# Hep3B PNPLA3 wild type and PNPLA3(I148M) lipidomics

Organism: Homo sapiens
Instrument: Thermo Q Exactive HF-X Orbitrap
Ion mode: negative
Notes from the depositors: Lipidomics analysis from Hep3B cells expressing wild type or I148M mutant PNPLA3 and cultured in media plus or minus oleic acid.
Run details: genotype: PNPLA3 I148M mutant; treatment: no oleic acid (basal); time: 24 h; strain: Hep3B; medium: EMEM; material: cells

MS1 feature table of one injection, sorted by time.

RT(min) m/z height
23.33 410.951 5.7e4
23.33 465.431 4.0e4
23.34 397.369 1.8e5
23.34 411.384 1.5e5
23.34 485.420 1.3e5
23.34 241.996 1.0e5
23.34 248.948 8.4e4
23.34 249.032 7.7e4
23.34 624.868 4.7e4
23.36 439.416 3.1e5
23.36 203.928 5.8e4
23.36 242.994 5.4e4
23.36 549.525 3.4e4
23.37 497.439 4.6e4
23.37 803.823 4.0e4
23.37 775.791 4.0e4
23.37 688.957 3.9e4
23.37 525.490 3.8e4
23.37 355.322 3.8e4
23.37 664.669 3.4e4
23.39 248.972 2.8e5
23.39 213.911 7.4e4
23.39 723.686 6.7e4
23.39 216.981 6.1e4
23.39 761.605 5.9e4
23.39 226.965 5.9e4
23.39 469.426 4.0e4
23.39 367.961 3.9e4
23.39 686.592 3.7e4
23.40 713.620 1.9e5
23.40 214.500 8.0e4
23.40 248.887 7.7e4
23.40 732.625 6.0e4
23.40 681.615 5.5e4
23.40 522.915 5.4e4
23.40 514.454 5.2e4
23.40 521.494 3.7e4
23.42 743.595 1.9e5
23.42 584.534 1.3e5
23.42 457.388 8.2e4
23.42 804.576 4.1e4
23.42 451.415 3.9e4
23.43 705.713 3.7e4
23.45 612.565 1.1e5
23.45 317.965 4.2e4
23.45 825.632 4.0e4
23.46 542.486 4.7e4
23.48 794.633 1.5e5
23.48 758.650 4.8e4
23.51 774.645 3.8e4
23.52 585.535 3.7e4
23.52 1044.856 3.4e4
23.54 569.515 7.7e4
23.54 743.632 4.4e4
23.58 214.499 7.1e4
23.62 751.717 4.8e4
23.62 711.654 4.1e4
23.63 462.323 7.6e4
23.63 655.571 3.7e4
23.64 687.485 3.6e4
23.71 860.847 3.7e4
23.71 650.514 3.5e4
23.74 795.588 5.6e4
23.74 723.627 4.0e4
23.74 522.914 3.5e4
23.77 740.847 4.0e4
23.77 290.865 3.4e4
23.78 667.625 9.8e4
23.78 214.499 7.1e4
23.78 570.518 3.9e4
23.80 513.434 5.8e4
23.83 1011.871 1.1e5
23.83 637.590 5.7e4
23.86 501.440 3.4e4
23.87 1141.844 4.3e4
23.87 857.572 3.6e4
23.89 795.635 4.6e4
23.92 1008.901 4.1e4
23.93 583.531 2.8e5
23.95 571.476 4.8e4
23.97 249.034 4.9e4
23.98 486.423 4.9e4
24.01 248.890 4.8e4
24.01 248.948 4.3e4
24.01 493.463 3.7e4
24.01 598.550 3.5e4
24.03 248.972 2.8e5
24.03 659.454 4.3e4
24.03 313.238 4.1e4
24.04 702.587 1.5e5
24.04 257.176 3.5e4
24.07 244.901 2.1e5
24.07 513.452 1.3e5
24.07 625.578 4.1e4
24.07 543.444 3.7e4
24.09 471.404 6.7e4
24.12 741.569 3.7e4
24.13 811.582 9.3e4
24.13 857.572 3.8e4
24.13 816.565 3.7e4
